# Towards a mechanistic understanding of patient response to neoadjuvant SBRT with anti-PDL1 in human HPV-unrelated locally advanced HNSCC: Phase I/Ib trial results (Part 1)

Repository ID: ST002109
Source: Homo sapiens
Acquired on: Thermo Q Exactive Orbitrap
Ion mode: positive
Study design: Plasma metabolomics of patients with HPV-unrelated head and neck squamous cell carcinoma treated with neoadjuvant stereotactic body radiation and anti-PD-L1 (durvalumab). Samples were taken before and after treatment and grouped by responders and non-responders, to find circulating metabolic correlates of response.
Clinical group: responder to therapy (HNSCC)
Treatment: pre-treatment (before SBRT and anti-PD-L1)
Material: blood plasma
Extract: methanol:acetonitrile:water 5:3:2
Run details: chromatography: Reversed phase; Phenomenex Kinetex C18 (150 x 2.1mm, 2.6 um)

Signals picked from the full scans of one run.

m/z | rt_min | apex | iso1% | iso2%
243.134 | 1.78 | 1.6e5 | - | -
809.050 | 1.78 | 1.5e5 | - | -
82.066 | 1.78 | 9.6e4 | - | -
170.081 | 1.78 | 8.2e4 | - | -
163.057 | 1.78 | 3.6e5 | - | -
737.620 | 1.78 | 3.6e5 | - | -
243.063 | 1.78 | 3.4e5 | - | -
241.203 | 1.78 | 3.1e5 | - | -
224.080 | 1.78 | 3.0e5 | - | -
803.299 | 1.78 | 2.8e5 | - | -
447.154 | 1.78 | 2.3e5 | - | -
721.282 | 1.78 | 2.2e5 | - | -
433.208 | 1.78 | 1.7e5 | - | -
352.166 | 1.78 | 1.7e5 | - | -
664.159 | 1.78 | 1.5e5 | - | -
171.138 | 1.78 | 1.4e5 | - | -
328.233 | 1.78 | 1.2e5 | - | -
431.189 | 1.79 | 3.1e5 | - | -
156.102 | 1.79 | 2.5e5 | - | -
105.034 | 1.79 | 2.5e5 | - | -
211.115 | 1.79 | 1.4e5 | - | -
121.029 | 1.80 | 2.4e5 | - | -
225.089 | 1.80 | 1.4e5 | - | -
144.066 | 1.80 | 3.1e5 | - | -
204.087 | 1.80 | 1.8e5 | - | -
292.102 | 1.81 | 3.0e5 | - | -
366.139 | 1.81 | 3.0e5 | - | -
657.233 | 1.81 | 2.1e5 | - | -
89.507 | 1.82 | 1.4e5 | - | -
213.142 | 1.82 | 3.2e5 | - | -
85.066 | 1.82 | 2.5e5 | - | -
201.112 | 1.82 | 1.9e5 | - | -
102.536 | 1.82 | 1.7e5 | - | -
167.013 | 1.83 | 3.3e5 | - | -
218.211 | 1.83 | 3.1e5 | - | -
172.133 | 1.83 | 2.3e5 | - | -
156.991 | 1.83 | 2.2e5 | - | -
182.985 | 1.83 | 2.2e5 | - | -
240.180 | 1.83 | 1.6e5 | - | -
123.041 | 1.83 | 1.6e5 | - | -
629.195 | 1.83 | 1.4e5 | - | -
346.009 | 1.83 | 1.3e5 | - | -
143.034 | 1.83 | 1.3e5 | - | -
185.165 | 1.83 | 1.2e5 | - | -
386.274 | 1.83 | 1.2e5 | - | -
164.067 | 1.83 | 1.2e5 | - | -
572.766 | 1.83 | 1.1e5 | - | -
589.793 | 1.84 | 1.8e5 | - | -
301.105 | 1.84 | 1.6e5 | - | -
227.154 | 1.84 | 1.6e5 | - | -
291.180 | 1.84 | 1.3e5 | - | -
480.157 | 1.84 | 1.2e5 | - | -
630.192 | 1.84 | 1.1e5 | - | -
183.101 | 1.84 | 1.1e5 | - | -
196.017 | 1.84 | 9.4e4 | - | -
143.107 | 1.84 | 2.2e5 | - | -
171.102 | 1.84 | 1.4e5 | - | -
109.522 | 1.84 | 1.2e5 | - | -
199.096 | 1.84 | 1.0e5 | - | -
225.112 | 1.85 | 3.2e5 | - | -
325.171 | 1.85 | 3.1e5 | - | -
328.084 | 1.85 | 3.0e5 | - | -
102.067 | 1.85 | 2.9e5 | - | -
251.185 | 1.85 | 2.7e5 | - | -
330.084 | 1.85 | 2.2e5 | - | -
445.120 | 1.85 | 2.1e5 | - | -
214.144 | 1.85 | 2.0e5 | - | -
135.080 | 1.85 | 2.0e5 | - | -
373.097 | 1.85 | 2.0e5 | - | -
158.118 | 1.85 | 1.8e5 | - | -
181.086 | 1.85 | 1.8e5 | - | -
304.175 | 1.85 | 1.8e5 | - | -
82.066 | 1.85 | 1.7e5 | - | -
125.096 | 1.85 | 1.7e5 | - | -
82.639 | 1.85 | 1.6e5 | - | -
137.096 | 1.85 | 1.6e5 | - | -
109.102 | 1.85 | 1.6e5 | - | -
110.522 | 1.85 | 1.5e5 | - | -
259.117 | 1.85 | 1.5e5 | - | -
400.290 | 1.85 | 1.4e5 | - | -
371.327 | 1.85 | 1.4e5 | - | -
152.071 | 1.85 | 1.4e5 | - | -
312.111 | 1.85 | 1.4e5 | - | -
115.039 | 1.85 | 1.3e5 | - | -
75.056 | 1.85 | 1.3e5 | - | -
200.128 | 1.85 | 1.3e5 | - | -
171.076 | 1.85 | 1.2e5 | - | -
283.263 | 1.85 | 1.2e5 | - | -
95.086 | 1.85 | 1.1e5 | - | -
165.091 | 1.85 | 1.1e5 | - | -
226.038 | 1.85 | 8.8e4 | - | -
169.122 | 1.85 | 3.7e5 | - | -
186.222 | 1.85 | 3.5e5 | - | -
521.343 | 1.85 | 3.5e5 | - | -
80.050 | 1.85 | 3.5e5 | - | -
277.102 | 1.85 | 2.9e5 | - | -
628.194 | 1.85 | 2.8e5 | - | -
141.091 | 1.85 | 2.8e5 | - | -
521.189 | 1.85 | 2.7e5 | - | -
268.104 | 1.85 | 2.6e5 | - | -
328.061 | 1.85 | 2.4e5 | - | -
398.326 | 1.85 | 2.4e5 | - | -
81.046 | 1.85 | 1.9e5 | - | -
127.112 | 1.85 | 1.9e5 | - | -
113.071 | 1.85 | 1.7e5 | - | -
219.123 | 1.85 | 1.7e5 | - | -
123.117 | 1.85 | 1.6e5 | - | -
165.031 | 1.85 | 1.6e5 | - | -
146.081 | 1.85 | 1.6e5 | - | -
69.046 | 1.85 | 1.5e5 | - | -
81.071 | 1.85 | 1.5e5 | - | -
224.063 | 1.85 | 1.5e5 | - | -
112.076 | 1.85 | 1.5e5 | - | -
264.180 | 1.85 | 1.4e5 | - | -
185.059 | 1.85 | 1.3e5 | - | -
293.098 | 1.85 | 1.3e5 | - | -
144.102 | 1.85 | 1.2e5 | - | -
267.065 | 1.85 | 1.1e5 | - | -
86.061 | 1.85 | 1.1e5 | - | -
85.068 | 1.85 | 1.1e5 | - | -
444.316 | 1.85 | 1.1e5 | - | -
125.071 | 1.85 | 1.1e5 | - | -
139.050 | 1.85 | 1.0e5 | - | -
225.061 | 1.85 | 9.0e4 | - | -
299.061 | 1.85 | 8.8e4 | - | -
133.101 | 1.86 | 2.1e5 | - | -
96.081 | 1.86 | 1.8e5 | - | -
166.086 | 1.86 | 1.3e5 | - | -
110.060 | 1.86 | 1.3e5 | - | -
83.487 | 1.86 | 1.2e5 | - | -
149.045 | 1.86 | 9.3e4 | - | -
283.154 | 1.86 | 8.5e4 | - | -
380.256 | 1.86 | 8.5e4 | - | -
116.107 | 1.86 | 1.5e5 | - | -
519.138 | 1.86 | 1.1e5 | - | -
90.092 | 1.86 | 8.6e4 | - | -
209.117 | 1.87 | 3.5e5 | - | -
523.359 | 1.87 | 3.4e5 | - | -
246.243 | 1.87 | 3.4e5 | - | -
315.143 | 1.87 | 3.2e5 | - | -
208.073 | 1.87 | 3.0e5 | - | -
227.128 | 1.87 | 2.7e5 | - | -
190.071 | 1.87 | 2.4e5 | - | -
102.092 | 1.87 | 2.1e5 | - | -
115.087 | 1.87 | 2.0e5 | - | -
367.209 | 1.87 | 1.8e5 | - | -
146.060 | 1.87 | 1.6e5 | - | -
291.195 | 1.87 | 1.5e5 | - | -
303.180 | 1.87 | 1.5e5 | - | -
199.169 | 1.87 | 1.3e5 | - | -
507.233 | 1.87 | 1.3e5 | - | -
309.206 | 1.87 | 1.3e5 | - | -
371.111 | 1.87 | 1.2e5 | - | -
195.101 | 1.87 | 1.2e5 | - | -
390.285 | 1.87 | 1.0e5 | - | -
184.133 | 1.87 | 9.5e4 | - | -
332.207 | 1.87 | 9.4e4 | - | -
97.992 | 1.87 | 8.4e4 | - | -
99.045 | 1.87 | 6.6e4 | - | -
98.985 | 1.88 | 2.7e5 | - | -
135.117 | 1.88 | 9.0e4 | - | -
154.086 | 1.88 | 7.6e4 | - | -
242.011 | 1.88 | 7.5e4 | - | -
345.227 | 1.89 | 3.3e5 | - | -
207.102 | 1.89 | 1.3e5 | - | -
103.051 | 1.89 | 1.2e5 | - | -
301.164 | 1.89 | 1.2e5 | - | -
239.128 | 1.89 | 1.1e5 | - | -
201.112 | 1.89 | 1.1e5 | - | -
235.133 | 1.89 | 9.4e4 | - | -
116.053 | 1.89 | 8.8e4 | - | -
176.071 | 1.89 | 8.4e4 | - | -
167.999 | 1.89 | 7.0e4 | - | -
143.082 | 1.89 | 5.9e4 | - | -
179.143 | 1.89 | 5.8e4 | - | -
508.188 | 1.89 | 5.8e4 | - | -
109.023 | 1.89 | 5.5e4 | - | -
313.162 | 1.89 | 3.7e5 | - | -
247.154 | 1.89 | 2.7e5 | - | -
112.018 | 1.89 | 2.6e5 | - | -
107.071 | 1.89 | 1.7e5 | - | -
139.112 | 1.89 | 1.6e5 | - | -
269.136 | 1.89 | 1.3e5 | - | -
309.227 | 1.89 | 9.7e4 | - | -
89.060 | 1.89 | 8.9e4 | - | -
90.527 | 1.89 | 7.8e4 | - | -
240.180 | 1.89 | 6.5e4 | - | -
131.053 | 1.89 | 4.9e4 | - | -
157.122 | 1.90 | 1.1e5 | - | -
90.508 | 1.90 | 9.1e4 | - | -
94.546 | 1.90 | 5.8e4 | - | -
195.138 | 1.90 | 5.7e4 | - | -
95.044 | 1.90 | 5.7e4 | - | -
429.152 | 1.91 | 3.0e5 | 24 | -
132.531 | 1.91 | 1.7e5 | - | -
220.583 | 1.91 | 1.5e5 | - | -
111.520 | 1.91 | 1.4e5 | - | -
499.348 | 1.91 | 1.2e5 | - | -
508.376 | 1.91 | 1.1e5 | - | -
246.142 | 1.91 | 1.1e5 | - | -
184.986 | 1.91 | 9.0e4 | - | -
158.986 | 1.91 | 8.1e4 | - | -
382.271 | 1.91 | 8.0e4 | - | -
656.225 | 1.91 | 7.4e4 | - | -
585.271 | 1.91 | 7.0e4 | - | -
291.180 | 1.91 | 3.2e5 | - | -
131.534 | 1.91 | 3.2e5 | - | -
155.107 | 1.91 | 2.3e5 | - | -
140.011 | 1.91 | 2.1e5 | - | -
689.558 | 1.91 | 2.1e5 | - | -
399.142 | 1.91 | 1.9e5 | - | -
225.160 | 1.91 | 1.5e5 | - | -
582.207 | 1.91 | 1.4e5 | 49 | -
223.988 | 1.91 | 1.4e5 | - | -
139.988 | 1.91 | 1.3e5 | - | -
155.047 | 1.91 | 1.1e5 | - | -
190.086 | 1.91 | 1.0e5 | - | -
305.159 | 1.91 | 1.0e5 | - | -
504.308 | 1.91 | 7.3e4 | - | -
178.086 | 1.91 | 7.3e4 | - | -
130.159 | 1.91 | 7.0e4 | - | -
246.170 | 1.91 | 6.9e4 | - | -
297.242 | 1.91 | 6.8e4 | - | -
269.211 | 1.91 | 6.5e4 | - | -
130.065 | 1.91 | 6.3e4 | - | -
73.048 | 1.91 | 6.0e4 | - | -
151.035 | 1.91 | 6.0e4 | - | -
181.072 | 1.91 | 6.0e4 | - | -
263.149 | 1.91 | 5.8e4 | - | -
99.056 | 1.91 | 5.7e4 | - | -
70.066 | 1.91 | 4.4e4 | - | -
124.076 | 1.91 | 4.2e4 | - | -
142.050 | 1.91 | 4.1e4 | - | -
142.123 | 1.92 | 2.4e5 | - | -
129.128 | 1.92 | 2.3e5 | - | -
83.486 | 1.92 | 1.6e5 | - | -
813.682 | 1.92 | 1.4e5 | - | -
328.248 | 1.92 | 1.2e5 | - | -
878.499 | 1.92 | 1.2e5 | 44 | -
146.980 | 1.92 | 1.2e5 | - | -
223.133 | 1.92 | 1.1e5 | - | -
111.117 | 1.92 | 1.0e5 | - | -
267.135 | 1.92 | 7.3e4 | - | -
149.060 | 1.92 | 7.1e4 | - | -
242.175 | 1.92 | 6.9e4 | - | -
129.066 | 1.92 | 5.7e4 | - | -
143.107 | 1.92 | 5.6e4 | - | -
482.324 | 1.92 | 5.5e4 | - | -
281.138 | 1.92 | 5.2e4 | - | -
111.522 | 1.92 | 4.9e4 | - | -
325.164 | 1.92 | 6.4e4 | - | -
213.185 | 1.92 | 6.2e4 | - | -
417.105 | 1.92 | 5.4e4 | - | -
225.148 | 1.92 | 4.6e4 | - | -
226.216 | 1.93 | 9.9e4 | - | -
216.196 | 1.93 | 4.4e4 | - | -
756.553 | 1.94 | 3.6e5 | - | -
381.167 | 1.94 | 2.3e5 | - | -
542.323 | 1.94 | 2.1e5 | 37 | -
352.291 | 1.94 | 1.3e5 | - | -
814.686 | 1.94 | 9.1e4 | - | -
243.159 | 1.94 | 9.1e4 | - | -
398.193 | 1.94 | 7.8e4 | - | -
347.206 | 1.94 | 7.3e4 | - | -
795.608 | 1.94 | 7.1e4 | - | -
261.170 | 1.94 | 6.1e4 | - | -
508.340 | 1.94 | 5.9e4 | - | -
200.164 | 1.94 | 5.8e4 | - | -
140.071 | 1.94 | 5.6e4 | - | -
255.159 | 1.94 | 5.0e4 | - | -
790.619 | 1.94 | 4.4e4 | - | -
527.379 | 1.94 | 4.3e4 | - | -
174.149 | 1.94 | 4.3e4 | - | -
272.258 | 1.94 | 4.3e4 | - | -
188.128 | 1.94 | 4.0e4 | - | -
170.081 | 1.94 | 3.9e4 | - | -
226.180 | 1.94 | 3.5e5 | 17 | -
457.183 | 1.94 | 3.3e5 | - | -
171.149 | 1.94 | 3.3e5 | - | -
244.191 | 1.94 | 3.1e5 | - | -
536.270 | 1.94 | 1.9e5 | 27 | -
510.355 | 1.94 | 1.8e5 | 35 | -
729.590 | 1.94 | 1.8e5 | - | -
785.649 | 1.94 | 1.7e5 | 68 | -
426.225 | 1.94 | 1.7e5 | - | -
466.316 | 1.94 | 1.4e5 | 37 | 87
125.000 | 1.94 | 1.3e5 | - | -
198.149 | 1.94 | 1.2e5 | - | -
83.082 | 1.94 | 1.2e5 | - | -
766.573 | 1.94 | 1.1e5 | - | -
83.041 | 1.94 | 1.1e5 | - | -
736.575 | 1.94 | 1.0e5 | - | -
255.206 | 1.94 | 9.8e4 | - | -
211.133 | 1.94 | 9.6e4 | - | -
450.321 | 1.94 | 8.8e4 | - | -
690.562 | 1.94 | 8.3e4 | - | -
519.243 | 1.94 | 7.8e4 | - | -
329.270 | 1.94 | 6.7e4 | - | -
181.122 | 1.94 | 6.7e4 | - | -
832.583 | 1.94 | 6.0e4 | - | -
265.143 | 1.94 | 5.8e4 | - | -
253.143 | 1.94 | 5.5e4 | - | -
541.225 | 1.94 | 5.1e4 | - | -
155.143 | 1.94 | 4.8e4 | - | -
466.264 | 1.94 | 4.2e4 | - | -
745.556 | 1.94 | 4.1e4 | - | -
311.221 | 1.94 | 4.0e4 | - | -
422.237 | 1.94 | 3.9e4 | - | -
369.351 | 1.94 | 3.8e4 | - | -
677.551 | 1.94 | 3.7e4 | - | -
914.559 | 1.95 | 7.6e4 | - | -
264.268 | 1.95 | 6.3e4 | - | -
799.668 | 1.95 | 5.9e4 | - | -
240.121 | 1.95 | 5.3e4 | - | -
159.084 | 1.95 | 2.6e4 | - | -
144.138 | 1.96 | 3.5e4 | - | -
299.258 | 1.96 | 4.2e4 | - | -
602.410 | 1.96 | 2.9e4 | - | -
239.118 | 1.97 | 2.7e5 | - | -
403.222 | 1.97 | 2.4e5 | - | -
302.215 | 1.97 | 7.5e4 | - | -
345.191 | 1.97 | 5.0e4 | - | -
215.164 | 1.97 | 4.1e4 | - | -
165.091 | 1.97 | 3.2e4 | - | -
129.091 | 1.97 | 2.6e5 | - | -
275.149 | 1.97 | 2.1e5 | - | -
124.040 | 1.97 | 1.6e5 | - | -
193.122 | 1.97 | 1.1e5 | - | -
342.278 | 1.97 | 1.0e5 | - | -
256.190 | 1.97 | 9.8e4 | - | -
111.045 | 1.97 | 8.3e4 | - | -
480.308 | 1.97 | 8.3e4 | - | -
297.167 | 1.97 | 8.2e4 | - | -
227.200 | 1.97 | 5.7e4 | - | -
301.285 | 1.97 | 5.1e4 | - | -
285.290 | 1.97 | 5.1e4 | - | -
213.148 | 1.97 | 4.9e4 | - | -
297.131 | 1.97 | 4.4e4 | - | -
88.040 | 1.97 | 3.4e4 | - | -
942.589 | 1.97 | 3.3e4 | - | -
526.377 | 1.98 | 3.2e5 | - | -
343.787 | 1.98 | 2.0e5 | - | -
105.043 | 1.98 | 1.5e5 | - | -
676.546 | 1.98 | 1.5e5 | - | -
342.264 | 1.98 | 1.4e5 | - | -
83.487 | 1.98 | 1.3e5 | - | -
519.325 | 1.98 | 1.1e5 | - | -
800.615 | 1.98 | 1.1e5 | 51 | -
241.107 | 1.98 | 1.0e5 | - | -
834.599 | 1.98 | 1.0e5 | 58 | -
769.591 | 1.98 | 9.8e4 | - | -
320.243 | 1.98 | 6.3e4 | - | -
706.537 | 1.98 | 6.0e4 | - | -
107.086 | 1.98 | 5.2e4 | - | -
177.091 | 1.98 | 5.0e4 | - | -
189.112 | 1.98 | 4.4e4 | - | -
109.023 | 1.98 | 3.9e4 | - | -
290.269 | 1.98 | 3.8e4 | - | -
129.066 | 1.98 | 3.7e4 | - | -
267.159 | 1.98 | 3.4e4 | - | -
179.143 | 1.98 | 3.2e4 | - | -
552.402 | 1.98 | 3.0e4 | - | -
559.275 | 1.98 | 3.0e4 | - | -
168.077 | 1.98 | 2.8e4 | - | -
735.572 | 1.98 | 3.5e5 | - | -
83.486 | 1.98 | 1.9e5 | - | -
811.667 | 1.98 | 1.6e5 | - | -
794.604 | 1.98 | 1.5e5 | - | -
240.232 | 1.98 | 1.5e5 | - | -
214.180 | 1.98 | 1.0e5 | - | -
277.128 | 1.98 | 9.5e4 | - | -
730.537 | 1.98 | 6.0e4 | - | -
343.267 | 1.98 | 5.7e4 | - | -
570.354 | 1.98 | 5.7e4 | - | -
570.260 | 1.98 | 5.0e4 | - | -
296.146 | 1.98 | 3.7e4 | - | -
727.573 | 1.98 | 3.2e4 | - | -
550.387 | 1.98 | 2.8e4 | - | -
818.603 | 1.98 | 2.3e4 | - | -
810.599 | 1.99 | 3.6e5 | 45 | 22
144.982 | 1.99 | 2.4e5 | - | -
156.138 | 1.99 | 1.7e5 | - | -
502.292 | 1.99 | 1.4e5 | 36 | -
757.556 | 1.99 | 1.3e5 | - | -
368.279 | 1.99 | 1.2e5 | - | -
227.164 | 1.99 | 1.1e5 | - | -
730.593 | 1.99 | 9.0e4 | - | -
594.311 | 1.99 | 8.9e4 | - | -
772.584 | 1.99 | 8.6e4 | - | -
356.279 | 1.99 | 7.1e4 | - | -
804.551 | 1.99 | 7.1e4 | - | -
209.154 | 1.99 | 6.9e4 | - | -
796.582 | 1.99 | 6.9e4 | - | -
742.573 | 1.99 | 6.2e4 | 68 | -
322.186 | 1.99 | 6.0e4 | - | -
478.330 | 1.99 | 5.0e4 | - | -
203.091 | 1.99 | 4.6e4 | - | -
746.567 | 1.99 | 4.1e4 | - | -
352.792 | 1.99 | 3.7e4 | - | -
183.149 | 1.99 | 3.6e4 | - | -
